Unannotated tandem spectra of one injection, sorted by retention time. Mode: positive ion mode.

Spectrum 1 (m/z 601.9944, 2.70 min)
<pre>
peak 129.104 155
peak 132.088 109
peak 141.101 130
peak 166.088 120
peak 197.126 130
peak 203.102 973
peak 204.103 110
peak 213.156 107
peak 215.139 129
peak 229.158 105
peak 272.175 410
peak 300.171 999
peak 302.173 248
peak 399.239 155
</pre>

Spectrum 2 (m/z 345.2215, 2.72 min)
<pre>
peak 86.097 424
peak 110.071 302
peak 116.072 999
peak 138.065 93
peak 166.062 386
peak 178.135 91
peak 183.152 91
peak 223.156 306
peak 233.144 175
peak 234.125 310
peak 251.150 877
peak 252.153 129
peak 261.132 179
peak 279.145 123
</pre>

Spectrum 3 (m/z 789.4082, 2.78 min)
<pre>
peak 86.095 77
peak 116.070 64
peak 120.081 55
peak 465.759 57
peak 571.305 53
peak 623.052 59
peak 623.653 56
peak 657.320 101
peak 702.343 58
peak 732.392 57
peak 737.331 58
peak 767.668 53
peak 786.364 63
peak 789.407 999
</pre>

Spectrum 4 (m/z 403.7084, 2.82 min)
<pre>
peak 120.081 999
peak 141.104 164
peak 148.059 122
peak 169.099 309
peak 217.135 367
peak 219.149 591
peak 245.114 759
peak 246.115 109
peak 247.144 413
peak 288.172 151
peak 296.164 144
peak 300.169 113
peak 318.181 218
peak 401.163 97
</pre>

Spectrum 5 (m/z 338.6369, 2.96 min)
<pre>
peak 120.081 999
peak 135.006 87
peak 144.099 89
peak 219.143 99
peak 229.154 91
peak 235.104 109
peak 246.080 101
peak 255.057 127
peak 257.183 101
peak 282.083 111
peak 283.061 145
peak 296.958 153
peak 313.212 95
peak 321.028 93
</pre>

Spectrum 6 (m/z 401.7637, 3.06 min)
<pre>
peak 86.095 108
peak 110.070 189
peak 166.061 186
peak 223.155 243
peak 229.155 653
peak 234.124 266
peak 251.150 999
peak 252.153 199
peak 261.130 89
peak 279.142 121
peak 364.234 644
peak 365.234 88
peak 376.199 353
peak 377.200 134
</pre>

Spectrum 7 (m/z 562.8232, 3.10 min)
<pre>
peak 171.147 304
peak 197.126 123
peak 199.146 284
peak 245.114 999
peak 262.107 85
peak 266.183 127
peak 314.186 116
peak 342.176 135
peak 343.161 94
peak 441.245 118
peak 453.235 87
peak 455.263 133
peak 486.280 87
peak 555.332 161
</pre>

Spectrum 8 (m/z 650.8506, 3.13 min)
<pre>
peak 173.125 90
peak 201.127 258
peak 213.089 88
peak 230.113 999
peak 231.113 152
peak 255.162 85
peak 300.191 286
peak 337.224 176
peak 365.230 102
peak 397.189 84
peak 463.268 103
peak 594.333 115
peak 609.348 128
peak 615.974 104
</pre>

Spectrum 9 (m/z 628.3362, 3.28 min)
<pre>
peak 142.086 44
peak 150.057 46
peak 187.110 308
peak 229.155 999
peak 230.153 79
peak 249.127 48
peak 251.150 43
peak 344.151 44
peak 494.234 73
peak 571.266 66
peak 583.320 67
peak 584.331 59
peak 607.315 48
peak 608.326 52
</pre>

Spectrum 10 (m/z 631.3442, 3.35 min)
<pre>
peak 187.110 336
peak 200.953 49
peak 215.105 86
peak 229.155 999
peak 230.160 54
peak 365.239 58
peak 366.181 60
peak 385.786 57
peak 397.978 54
peak 403.196 52
peak 480.257 50
peak 502.237 53
peak 523.465 65
peak 616.939 51
</pre>

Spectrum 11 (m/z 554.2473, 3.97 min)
<pre>
peak 158.965 86
peak 185.099 33
peak 235.137 33
peak 386.243 28
peak 402.968 33
peak 413.260 37
peak 444.134 39
peak 498.315 31
peak 509.218 30
peak 519.233 45
peak 520.194 29
peak 520.323 34
peak 536.238 250
peak 554.242 999
</pre>

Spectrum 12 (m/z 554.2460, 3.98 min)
<pre>
peak 228.184 13
peak 230.058 13
peak 236.738 17
peak 306.103 20
peak 337.258 14
peak 441.062 16
peak 500.207 34
peak 518.219 16
peak 527.234 14
peak 536.238 155
peak 538.264 26
peak 540.251 14
peak 542.341 20
peak 554.246 999
</pre>

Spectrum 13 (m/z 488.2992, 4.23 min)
<pre>
peak 113.987 63
peak 128.954 63
peak 132.982 59
peak 159.049 58
peak 274.819 62
peak 337.683 93
peak 341.131 78
peak 342.176 81
peak 391.032 67
peak 413.269 91
peak 427.126 69
peak 470.289 89
peak 471.277 111
peak 488.296 999
</pre>

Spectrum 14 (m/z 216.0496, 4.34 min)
<pre>
peak 128.062 68
peak 129.074 60
peak 131.080 52
peak 132.972 42
peak 145.067 61
peak 146.020 51
peak 157.020 42
peak 161.044 79
peak 173.016 67
peak 188.052 47
peak 198.040 134
peak 201.025 770
peak 202.029 105
peak 216.049 999
</pre>

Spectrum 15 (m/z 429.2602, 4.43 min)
<pre>
peak 84.046 80
peak 90.978 72
peak 150.131 97
peak 197.128 72
peak 212.957 100
peak 217.967 76
peak 256.970 80
peak 321.018 90
peak 328.888 135
peak 353.242 64
peak 373.204 70
peak 373.270 66
peak 380.025 74
peak 429.259 999
</pre>

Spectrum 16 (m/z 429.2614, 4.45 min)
<pre>
peak 123.075 85
peak 130.050 110
peak 134.070 122
peak 162.030 154
peak 206.994 137
peak 265.079 112
peak 282.168 120
peak 286.881 93
peak 317.977 132
peak 351.181 88
peak 353.263 132
peak 404.994 88
peak 411.892 98
peak 429.259 999
</pre>

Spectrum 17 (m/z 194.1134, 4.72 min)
<pre>
peak 83.979 45
peak 102.927 38
peak 105.070 49
peak 107.049 553
peak 116.995 50
peak 118.920 46
peak 124.113 61
peak 129.013 37
peak 135.023 42
peak 135.044 999
peak 136.049 149
peak 154.948 44
peak 163.064 57
peak 174.877 39
</pre>

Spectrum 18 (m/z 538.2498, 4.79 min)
<pre>
peak 136.010 75
peak 164.143 71
peak 166.954 86
peak 184.074 68
peak 197.129 71
peak 244.864 83
peak 282.094 63
peak 326.909 72
peak 363.052 68
peak 502.232 94
peak 502.792 78
peak 520.243 354
peak 521.240 78
peak 538.250 999
</pre>

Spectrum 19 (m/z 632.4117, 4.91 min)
<pre>
peak 213.163 30
peak 245.154 27
peak 337.252 27
peak 355.264 999
peak 356.267 239
peak 373.275 198
peak 374.276 63
peak 410.258 26
peak 419.264 26
peak 431.279 200
peak 447.243 154
peak 465.249 193
peak 466.256 84
peak 483.261 55
</pre>

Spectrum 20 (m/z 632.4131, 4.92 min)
<pre>
peak 245.153 45
peak 337.246 44
peak 355.263 999
peak 356.269 275
peak 357.274 47
peak 373.274 266
peak 374.275 54
peak 431.277 235
peak 432.283 56
peak 447.242 151
peak 448.243 52
peak 465.255 292
peak 466.256 125
peak 483.264 71
</pre>

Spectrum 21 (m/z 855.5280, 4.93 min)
<pre>
peak 294.207 65
peak 431.284 125
peak 432.283 73
peak 443.745 62
peak 447.241 336
peak 448.259 86
peak 449.250 79
peak 453.266 260
peak 465.250 721
peak 466.252 65
peak 483.257 68
peak 484.290 58
peak 693.150 59
peak 855.528 999
</pre>

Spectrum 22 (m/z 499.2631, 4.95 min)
<pre>
peak 102.020 42
peak 171.113 28
peak 355.259 30
peak 356.271 53
peak 401.309 32
peak 407.174 29
peak 415.222 36
peak 418.233 45
peak 434.373 29
peak 435.253 109
peak 447.238 28
peak 453.261 999
peak 454.264 383
peak 471.270 91
</pre>

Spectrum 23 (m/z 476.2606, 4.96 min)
<pre>
peak 131.087 99
peak 181.125 80
peak 230.934 69
peak 339.254 68
peak 355.263 999
peak 355.333 63
peak 356.269 136
peak 431.276 66
peak 432.279 331
peak 433.294 102
peak 438.226 75
peak 447.241 434
peak 465.254 389
peak 467.277 79
</pre>

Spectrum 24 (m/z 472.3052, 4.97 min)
<pre>
peak 112.010 163
peak 120.091 136
peak 227.005 136
peak 261.943 141
peak 355.260 401
peak 356.263 136
peak 379.233 133
peak 431.280 999
peak 432.276 659
peak 435.257 232
peak 447.240 144
peak 456.239 174
peak 465.246 335
peak 472.302 645
</pre>

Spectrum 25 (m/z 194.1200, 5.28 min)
<pre>
peak 79.053 66
peak 90.904 77
peak 102.021 77
peak 103.054 80
peak 107.050 533
peak 107.960 67
peak 118.947 63
peak 135.044 999
peak 136.048 88
peak 147.098 73
peak 152.908 64
peak 172.913 63
peak 188.930 73
peak 194.120 122
</pre>

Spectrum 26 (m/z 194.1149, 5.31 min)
<pre>
peak 85.039 59
peak 107.048 806
peak 109.929 49
peak 109.964 79
peak 133.074 105
peak 135.044 999
peak 136.048 50
peak 136.934 120
peak 137.049 72
peak 150.051 70
peak 170.933 55
peak 178.081 67
peak 188.976 84
</pre>

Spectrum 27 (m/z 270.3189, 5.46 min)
<pre>
peak 84.962 7
peak 98.985 8
peak 102.127 23
peak 109.104 6
peak 146.972 8
peak 184.208 29
peak 186.223 232
peak 187.227 19
peak 188.232 6
peak 219.954 7
peak 220.882 8
peak 234.870 9
peak 235.153 6
peak 270.316 999
</pre>

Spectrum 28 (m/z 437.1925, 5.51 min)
<pre>
peak 112.135 81
peak 142.158 111
peak 175.150 87
peak 180.929 85
peak 200.891 103
peak 218.930 99
peak 250.903 79
peak 260.860 101
peak 326.945 121
peak 330.954 113
peak 351.196 103
peak 360.134 101
peak 386.984 81
peak 437.191 999
</pre>

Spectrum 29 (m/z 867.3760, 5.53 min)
<pre>
peak 170.100 57
peak 179.080 40
peak 184.933 41
peak 253.105 44
peak 368.868 42
peak 437.196 171
peak 438.189 38
peak 453.167 999
peak 454.111 57
peak 454.171 237
peak 455.179 185
peak 569.369 44
peak 731.068 46
peak 775.336 41
</pre>

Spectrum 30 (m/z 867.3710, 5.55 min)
<pre>
peak 217.075 21
peak 437.186 33
peak 438.189 30
peak 439.447 25
peak 453.168 999
peak 454.170 220
peak 455.166 101
peak 456.186 44
peak 506.783 20
peak 509.771 27
peak 521.136 20
peak 556.793 23
peak 701.837 22
</pre>

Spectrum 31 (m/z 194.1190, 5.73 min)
<pre>
peak 80.057 30
peak 91.055 63
peak 100.938 87
peak 101.935 37
peak 107.050 421
peak 134.902 46
peak 134.922 42
peak 135.044 999
peak 136.038 31
peak 144.887 43
peak 194.117 103
</pre>

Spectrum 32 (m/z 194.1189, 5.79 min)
<pre>
peak 79.055 73
peak 85.945 65
peak 91.057 69
peak 107.048 843
peak 108.052 44
peak 123.967 50
peak 129.995 43
peak 131.006 65
peak 133.064 52
peak 135.045 999
peak 152.935 54
peak 165.985 52
peak 177.067 42
peak 194.117 140
</pre>

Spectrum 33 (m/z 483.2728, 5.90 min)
<pre>
peak 125.060 46
peak 162.922 45
peak 184.074 100
peak 233.076 35
peak 296.132 45
peak 299.264 43
peak 348.069 44
peak 370.153 40
peak 374.844 39
peak 411.213 40
peak 421.652 39
peak 437.262 999
peak 438.270 369
peak 439.271 119
</pre>

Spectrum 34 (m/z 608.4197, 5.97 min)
<pre>
peak 207.135 43
peak 215.182 61
peak 221.154 51
peak 275.201 46
peak 339.267 79
peak 357.278 999
peak 358.283 221
peak 359.288 50
peak 413.239 46
peak 431.245 137
peak 432.253 48
peak 449.255 245
peak 450.260 52
peak 467.267 135
</pre>

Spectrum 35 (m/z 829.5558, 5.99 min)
<pre>
peak 357.278 49
peak 415.287 114
peak 416.287 35
peak 435.251 53
peak 437.191 217
peak 437.265 999
peak 438.200 61
peak 438.268 293
peak 439.270 51
peak 627.888 40
peak 757.507 56
peak 758.531 47
peak 826.547 74
peak 829.554 91
</pre>

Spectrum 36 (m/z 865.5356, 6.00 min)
<pre>
peak 80.949 159
peak 82.944 39
peak 337.278 147
peak 338.287 37
peak 415.275 42
peak 437.266 279
peak 438.271 72
peak 473.241 999
peak 474.248 240
peak 475.243 189
peak 476.244 128
peak 478.296 116
peak 659.410 36
peak 666.966 37
</pre>

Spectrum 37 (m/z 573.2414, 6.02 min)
<pre>
peak 89.058 95
peak 160.998 93
peak 184.985 89
peak 412.726 93
peak 437.261 999
peak 437.336 103
peak 438.269 241
peak 449.247 128
peak 455.280 87
peak 461.223 80
peak 505.250 99
peak 506.259 95
peak 527.144 89
peak 542.487 99
</pre>

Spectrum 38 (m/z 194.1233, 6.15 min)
<pre>
peak 81.033 80
peak 81.934 110
peak 84.962 61
peak 107.050 691
peak 108.052 84
peak 135.044 999
peak 136.053 68
peak 194.125 94
</pre>

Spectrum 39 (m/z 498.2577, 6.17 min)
<pre>
peak 86.098 55
peak 104.103 70
peak 125.000 93
peak 166.065 66
peak 167.977 82
peak 184.073 999
peak 185.078 184
peak 258.112 52
peak 273.139 54
peak 299.135 51
peak 437.203 248
peak 438.201 103
peak 496.349 63
peak 498.253 216
</pre>

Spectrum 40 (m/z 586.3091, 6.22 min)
<pre>
peak 86.099 111
peak 104.108 542
peak 146.983 184
peak 189.053 97
peak 313.277 117
peak 322.908 106
peak 337.247 134
peak 415.217 145
peak 453.257 119
peak 459.248 999
peak 460.253 284
peak 518.324 407
peak 519.256 104
peak 539.322 115
</pre>

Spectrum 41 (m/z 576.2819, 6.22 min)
<pre>
peak 104.107 660
peak 132.986 106
peak 146.046 116
peak 146.981 304
peak 158.965 126
peak 174.950 111
peak 187.073 136
peak 245.148 116
peak 369.223 116
peak 405.021 156
peak 459.244 999
peak 460.262 178
peak 461.255 124
peak 518.324 534
</pre>

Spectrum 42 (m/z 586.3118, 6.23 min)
<pre>
peak 104.107 699
peak 112.075 89
peak 146.983 210
peak 281.022 76
peak 312.844 121
peak 313.271 243
peak 352.915 101
peak 415.238 79
peak 437.207 104
peak 459.248 999
peak 460.194 81
peak 460.250 104
peak 460.268 137
peak 518.322 416
</pre>

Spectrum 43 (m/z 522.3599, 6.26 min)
<pre>
peak 86.098 125
peak 87.098 102
peak 90.978 79
peak 104.110 96
peak 122.951 102
peak 184.074 999
peak 225.886 79
peak 229.041 125
peak 284.852 85
peak 313.282 127
peak 339.291 83
peak 502.325 87
peak 519.266 131
peak 520.317 98
</pre>

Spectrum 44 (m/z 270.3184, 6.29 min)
<pre>
peak 97.066 49
peak 186.222 369
peak 227.074 67
peak 231.138 51
peak 254.245 48
peak 268.207 51
peak 270.315 999
</pre>

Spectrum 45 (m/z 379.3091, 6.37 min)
<pre>
peak 90.975 56
peak 122.105 62
peak 128.947 54
peak 149.133 54
peak 176.945 68
peak 182.087 118
peak 202.167 73
peak 207.064 62
peak 250.065 62
peak 257.193 62
peak 335.091 100
peak 339.197 50
peak 341.796 71
peak 379.311 999
</pre>

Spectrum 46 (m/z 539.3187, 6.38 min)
<pre>
peak 104.108 119
peak 148.117 76
peak 184.076 66
peak 200.951 322
peak 274.156 70
peak 279.111 68
peak 283.267 81
peak 284.182 72
peak 341.329 130
peak 362.864 68
peak 437.208 129
peak 455.217 93
peak 507.157 65
peak 539.318 999
</pre>

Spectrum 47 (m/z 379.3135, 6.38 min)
<pre>
peak 80.949 76
peak 81.070 63
peak 109.100 97
peak 161.026 114
peak 177.043 68
peak 186.888 125
peak 278.852 63
peak 296.289 82
peak 307.894 87
peak 313.086 68
peak 335.228 61
peak 377.241 70
peak 377.342 89
peak 379.315 999
</pre>

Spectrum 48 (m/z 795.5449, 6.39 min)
<pre>
peak 90.970 98
peak 158.971 134
peak 201.952 107
peak 247.172 98
peak 264.933 185
peak 298.922 102
peak 320.863 154
peak 435.134 102
peak 437.212 96
peak 458.865 96
peak 485.272 107
peak 573.219 118
peak 679.721 107
peak 795.542 999
</pre>

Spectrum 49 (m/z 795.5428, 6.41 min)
<pre>
peak 158.967 100
peak 159.966 96
peak 171.115 125
peak 184.878 109
peak 200.960 123
peak 226.956 158
peak 320.859 211
peak 366.884 100
peak 378.246 84
peak 463.206 86
peak 494.169 105
peak 501.778 90
peak 539.315 109
peak 795.545 999
</pre>

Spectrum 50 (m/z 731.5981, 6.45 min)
<pre>
peak 86.100 87
peak 90.980 92
peak 125.001 108
peak 128.961 110
peak 184.073 999
peak 185.078 69
peak 200.951 151
peak 321.868 79
peak 341.985 84
peak 368.892 75
peak 397.225 84
peak 417.846 77
peak 517.315 79
peak 729.356 72
</pre>

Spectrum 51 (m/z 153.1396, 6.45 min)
<pre>
peak 96.082 172
peak 98.084 151
peak 100.957 48
peak 117.937 89
peak 125.106 178
peak 153.140 999
</pre>

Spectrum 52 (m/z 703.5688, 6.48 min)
<pre>
peak 90.977 178
peak 125.005 69
peak 128.952 80
peak 158.965 145
peak 184.075 999
peak 226.951 276
peak 320.861 114
peak 360.165 76
peak 360.322 82
peak 364.214 93
peak 365.133 154
peak 366.130 68
peak 371.187 86
peak 630.636 76
</pre>

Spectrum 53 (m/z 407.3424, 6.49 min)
<pre>
peak 77.041 35
peak 81.074 41
peak 117.957 58
peak 182.084 112
peak 193.079 37
peak 204.924 34
peak 282.104 38
peak 288.144 39
peak 316.306 35
peak 330.155 37
peak 343.222 35
peak 361.153 43
peak 405.204 46
peak 407.344 999
</pre>

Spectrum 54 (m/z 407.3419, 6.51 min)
<pre>
peak 164.108 32
peak 174.976 37
peak 183.091 37
peak 184.887 73
peak 245.038 23
peak 268.961 26
peak 307.762 40
peak 313.213 37
peak 335.250 30
peak 339.195 31
peak 343.211 29
peak 380.340 30
peak 405.262 25
peak 407.341 999
</pre>

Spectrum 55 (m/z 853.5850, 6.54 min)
<pre>
peak 90.977 247
peak 158.968 102
peak 162.955 160
peak 200.955 153
peak 226.951 182
peak 242.939 211
peak 300.900 131
peak 310.937 106
peak 377.251 106
peak 378.926 317
peak 670.629 122
peak 671.600 114
peak 794.599 108
peak 853.589 999
</pre>

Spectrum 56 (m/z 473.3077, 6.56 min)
<pre>
peak 90.977 193
peak 115.962 55
peak 138.925 73
peak 164.929 55
peak 184.076 105
peak 200.952 130
peak 215.082 63
peak 216.919 68
peak 325.204 57
peak 336.926 61
peak 406.293 88
peak 415.312 106
peak 433.236 63
peak 473.310 999
</pre>

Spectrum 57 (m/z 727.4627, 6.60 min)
<pre>
peak 125.060 95
peak 184.073 999
peak 210.893 98
peak 226.951 136
peak 252.881 108
peak 286.188 163
peak 317.215 115
peak 320.868 95
peak 321.853 117
peak 455.212 98
peak 542.492 320
peak 611.226 153
peak 666.486 104
peak 727.461 993
</pre>

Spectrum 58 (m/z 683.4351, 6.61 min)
<pre>
peak 140.067 103
peak 162.946 70
peak 205.083 85
peak 264.264 100
peak 324.925 108
peak 336.932 77
peak 345.236 103
peak 346.785 120
peak 390.891 70
peak 397.728 100
peak 487.272 78
peak 524.837 105
peak 641.084 95
peak 683.432 999
</pre>

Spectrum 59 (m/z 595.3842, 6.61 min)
<pre>
peak 140.070 83
peak 184.890 134
peak 196.864 105
peak 200.959 248
peak 215.091 92
peak 239.157 89
peak 252.875 160
peak 254.887 85
peak 258.910 136
peak 323.205 91
peak 423.156 121
peak 438.214 89
peak 507.002 94
peak 595.383 999
</pre>

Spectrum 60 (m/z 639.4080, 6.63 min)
<pre>
peak 136.053 114
peak 140.070 107
peak 174.953 103
peak 179.188 110
peak 200.955 171
peak 217.102 93
peak 231.172 86
peak 232.914 103
peak 345.775 95
peak 554.423 141
peak 572.379 86
peak 573.201 97
peak 636.451 103
peak 639.411 999
</pre>

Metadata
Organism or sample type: Prevotella denticola
Instrument: maXis
Study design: Human-associated bacterial isolates (about 200 strains) were cultured anaerobically in two media containing bile salts, with uninoculated media controls and extraction blanks. The study asks which conjugated bile acids the bacteria produce.
Run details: strain: Prevotella denticola DNF00960; medium: fecal culture medium with bile salts; time: 72 h anaerobic incubation; extract: methanol; material: bacterial culture; method: polar C18 reverse phase, positive ESI, maXis Q-ToF
Data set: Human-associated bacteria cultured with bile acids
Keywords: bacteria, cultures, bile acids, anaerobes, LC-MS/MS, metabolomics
